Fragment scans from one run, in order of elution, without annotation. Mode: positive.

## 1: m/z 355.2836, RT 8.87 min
msms = {222.0440: 100, 308.9123: 57, 353.1937: 56, 321.2469: 33, 325.2491: 17}

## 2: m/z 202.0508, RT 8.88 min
msms = {202.0506: 100, 162.0413: 15, 200.1991: 11}

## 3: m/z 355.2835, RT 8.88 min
msms = {355.2787: 100, 273.1085: 30, 99.0647: 25, 325.0317: 19, 223.8907: 9}

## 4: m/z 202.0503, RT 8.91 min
msms = {202.0495: 100, 201.9971: 11, 201.0574: 11, 202.0195: 10, 200.9613: 9}

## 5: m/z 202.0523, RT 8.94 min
msms = {202.0515: 100, 202.0282: 27, 201.0720: 9, 202.1332: 9, 201.0532: 8, 202.2577: 3}

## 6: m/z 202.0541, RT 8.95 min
msms = {182.0472: 100, 180.9271: 89}

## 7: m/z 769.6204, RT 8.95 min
msms = {769.6219: 100, 175.1346: 8, 117.0944: 7, 233.1788: 5, 283.2657: 4, 97.0661: 4, 115.0776: 3, 447.2967: 3, 621.4239: 3, 337.1062: 3, 157.1220: 2, 175.1046: 2, 338.1105: 2, 715.5226: 2}

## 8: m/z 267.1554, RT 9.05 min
msms = {267.1549: 100, 106.0345: 26, 249.2186: 20, 265.1389: 20, 209.1238: 17, 249.1933: 14}

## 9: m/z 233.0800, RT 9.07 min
msms = {189.1402: 100, 99.0416: 66}

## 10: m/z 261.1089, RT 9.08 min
msms = {183.0841: 100, 119.0903: 90, 120.9473: 43}

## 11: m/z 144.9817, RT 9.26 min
msms = {121.9668: 100, 131.9595: 15}

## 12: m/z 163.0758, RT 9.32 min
msms = {105.0293: 100}

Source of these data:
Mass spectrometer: maXis
Run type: blank
Method: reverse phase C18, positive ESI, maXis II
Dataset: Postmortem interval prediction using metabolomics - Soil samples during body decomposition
